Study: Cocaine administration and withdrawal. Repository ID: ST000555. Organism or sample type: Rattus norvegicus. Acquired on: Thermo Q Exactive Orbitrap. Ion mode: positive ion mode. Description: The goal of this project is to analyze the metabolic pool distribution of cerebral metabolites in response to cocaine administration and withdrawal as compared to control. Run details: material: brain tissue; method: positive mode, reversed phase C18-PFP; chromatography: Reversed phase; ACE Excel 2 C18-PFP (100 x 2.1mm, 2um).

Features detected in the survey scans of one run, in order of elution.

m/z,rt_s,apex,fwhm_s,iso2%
245.1,81,1.4e6,2,2
182.2,81,6.5e5,2,4
190.1,81,2.3e5,2,-
102.2,81,2.5e5,28,-
326.1,81,1.6e5,2,7
196.1,83,7.4e5,2,-
174.2,83,1.6e5,2,-
238.1,83,1.0e6,2,-
119.1,83,7.7e5,2,-
136.1,83,4.5e5,2,-
150.8,83,2.5e5,2,-
181.1,84,2.8e5,2,-
364.8,84,1.9e5,2,-
245.2,84,1.7e5,2,-
386.0,84,2.3e5,2,10
164.2,85,1.8e5,2,-
260.2,85,2.1e5,2,-
135.1,86,2.7e5,2,-
152.1,86,2.5e5,2,-
175.1,86,1.6e5,2,-
468.4,87,3.5e5,2,-
312.8,87,3.3e5,1,-
268.1,87,2.9e5,2,-
262.8,88,2.1e6,2,2
132.1,88,4.1e7,2,-
252.1,88,4.1e5,2,-
537.9,88,3.0e5,3,14
262.1,88,2.9e5,2,-
86.3,88,2.0e5,2,-
276.1,88,1.8e5,2,-
102.3,89,1.7e5,2,-
284.1,90,1.4e6,2,-
269.0,90,2.9e6,1,2
536.8,90,1.9e6,1,5
551.8,90,5.8e5,1,-
536.2,90,2.8e5,4,-
402.1,90,3.4e5,2,-
403.8,90,2.6e5,2,-
135.1,91,2.4e7,2,1
399.7,91,7.7e5,2,-
89.2,91,1.5e5,2,-
265.9,91,1.1e6,2,-
265.2,91,3.1e5,2,-
86.3,91,1.5e5,3,-
132.1,92,3.5e7,3,-
262.8,92,1.5e6,2,-
262.2,92,2.6e5,3,-
159.1,94,4.6e5,2,-
126.1,95,3.5e5,2,-
212.0,96,2.1e5,2,-
361.3,96,2.0e5,2,-
194.1,96,1.8e5,2,-
294.1,96,5.3e6,2,2
180.1,96,6.2e5,2,5
489.9,96,2.3e5,2,-
288.1,97,2.9e5,2,-
371.1,98,9.2e5,2,5
285.0,98,2.4e5,2,4
183.1,100,2.2e5,2,-
198.1,101,2.9e5,2,-
285.0,101,2.0e5,2,-
209.1,105,1.5e7,2,1
416.8,105,5.4e5,2,-
298.0,105,2.1e5,2,-
526.1,105,1.7e5,2,-
371.1,106,2.1e5,3,-
216.1,106,1.7e5,2,-
250.1,107,1.7e5,2,-
290.1,108,2.2e5,2,-
273.1,110,2.3e5,2,-
409.0,110,2.3e5,2,-
239.1,111,2.0e5,2,9
413.9,111,1.8e5,2,10
360.2,111,3.3e5,2,-
174.2,112,2.4e7,2,1
347.0,112,7.2e5,2,4
173.4,112,1.8e6,2,-
247.2,112,2.9e5,2,-
151.2,112,1.9e5,2,-
339.0,112,2.6e5,2,7
120.2,113,1.8e5,2,-
166.1,113,3.8e7,2,1
330.8,113,1.7e6,2,1
198.1,114,3.0e6,2,2
362.7,114,1.8e5,2,-
550.6,115,2.0e5,2,-
328.1,116,2.4e6,2,3
360.2,116,3.4e5,2,-
455.6,116,1.8e5,2,-
428.7,117,1.8e5,2,7
520.0,118,6.1e5,2,6
196.1,119,3.8e5,2,-
269.1,119,3.4e5,2,7
133.1,120,1.5e5,2,-
594.0,121,2.2e5,2,8
451.6,121,2.1e5,2,-
220.2,122,4.6e6,2,1
438.7,122,4.1e5,1,6
384.1,122,1.2e6,2,-
473.3,123,3.2e5,2,9
